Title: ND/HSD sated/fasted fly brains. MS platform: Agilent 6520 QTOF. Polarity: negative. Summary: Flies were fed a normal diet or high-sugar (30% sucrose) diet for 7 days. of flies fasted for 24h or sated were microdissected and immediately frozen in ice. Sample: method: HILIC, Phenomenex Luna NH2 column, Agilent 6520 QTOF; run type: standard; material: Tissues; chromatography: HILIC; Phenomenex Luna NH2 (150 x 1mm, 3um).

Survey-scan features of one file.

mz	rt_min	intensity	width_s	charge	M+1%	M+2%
335.904	4.09	9.5e2	13	-	-	-
250.146	4.09	9.1e2	12	-	-	-
467.148	4.09	7.9e2	17	-	-	-
330.916	4.09	7.1e2	22	-	-	-
350.212	4.09	6.5e2	7	-	-	-
176.930	4.11	1.1e3	10	-	-	-
230.984	4.11	6.9e2	8	-	-	-
543.320	4.11	6.2e2	15	-	-	-
727.991	4.11	5.9e2	55	-	-	-
233.151	4.11	5.8e2	14	-	-	-
294.894	4.11	5.7e2	17	-	-	-
467.143	4.13	9.7e2	15	-	-	-
441.253	4.14	1.3e3	18	-	-	-
234.922	4.14	1.1e3	22	-	-	-
499.291	4.14	8.5e2	19	-	-	-
129.091	4.14	6.1e2	50	-	-	-
295.176	4.16	9.4e2	13	-	-	-
234.923	4.16	7.9e2	17	-	-	-
485.278	4.16	7.7e2	17	-	-	-
140.939	4.16	5.4e2	9	-	-	-
409.406	4.16	5.4e2	18	-	-	-
250.144	4.18	7.4e2	13	-	-	-
388.816	4.18	5.4e2	39	-	-	-
391.018	4.19	1.0e3	13	-	-	-
94.981	4.19	8.8e2	34	-	-	-
337.901	4.19	5.7e2	8	-	-	-
174.057	4.19	5.6e2	13	-	-	-
983.997	4.21	1.1e3	47	-	-	-
354.208	4.21	6.5e2	15	-	-	-
395.388	4.23	1.3e3	17	-	-	-
256.236	4.23	6.8e2	9	-	-	-
230.914	4.23	6.0e2	20	-	-	-
513.164	4.26	1.1e3	14	-	-	-
313.037	4.26	7.5e2	7	-	-	-
313.039	4.28	9.2e2	30	-	-	-
439.113	4.29	1.2e3	20	-	-	-
388.813	4.29	5.5e2	10	-	-	-
176.928	4.31	1.1e3	37	-	-	-
383.350	4.33	5.3e2	8	-	-	-
214.913	4.34	7.1e2	5	-	-	-
